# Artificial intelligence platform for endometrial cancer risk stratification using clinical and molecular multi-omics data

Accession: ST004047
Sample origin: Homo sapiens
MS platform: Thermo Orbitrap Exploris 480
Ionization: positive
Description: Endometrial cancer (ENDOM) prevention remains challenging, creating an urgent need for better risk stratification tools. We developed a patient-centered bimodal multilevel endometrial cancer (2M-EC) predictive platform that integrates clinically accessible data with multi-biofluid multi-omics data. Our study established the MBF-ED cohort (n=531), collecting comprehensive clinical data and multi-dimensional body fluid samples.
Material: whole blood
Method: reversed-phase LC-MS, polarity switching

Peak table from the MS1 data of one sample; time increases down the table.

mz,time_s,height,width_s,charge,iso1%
90.948,12,9.8e5,9,-,-
84.044,14,5.6e5,28,-,-
81.070,18,1.1e6,6,-,-
72.937,19,8.7e5,7,-,-
81.070,21,1.0e6,3,-,-
104.992,23,5.3e6,22,-,-
88.023,23,5.7e5,14,-,-
79.018,25,2.1e6,14,-,-
81.070,25,1.1e6,5,-,-
119.019,27,1.0e6,7,-,-
88.023,27,4.3e5,3,-,-
177.007,33,5.2e6,3,1,6
338.968,33,4.7e6,3,-,-
290.948,33,4.0e6,3,1,6
292.986,33,3.5e6,3,-,-
420.969,33,1.6e6,3,-,-
272.937,33,1.6e6,3,-,-
354.940,33,1.2e6,3,-,-
90.948,33,1.2e6,20,-,-
198.989,33,1.1e6,3,-,-
356.978,33,8.6e5,3,-,-
195.018,33,8.3e5,3,-,-
159.008,33,8.0e5,3,-,-
307.950,33,4.7e5,3,-,-
113.986,33,4.3e5,2,-,-
322.990,34,5.8e6,3,1,19
158.012,34,4.6e6,3,-,-
177.043,34,4.4e6,3,-,-
88.023,34,4.3e6,3,-,-
240.987,34,4.2e6,3,-,-
159.033,34,4.0e6,3,-,-
158.996,34,3.6e6,3,-,-
341.000,34,3.0e6,3,-,-
97.991,34,2.7e6,3,-,-
134.996,34,2.2e6,3,-,-
111.984,34,1.6e6,16,-,-
72.937,34,1.4e6,9,-,-
90.526,34,1.3e6,3,-,-
465.002,34,1.3e6,3,-,-
282.014,34,1.2e6,3,-,-
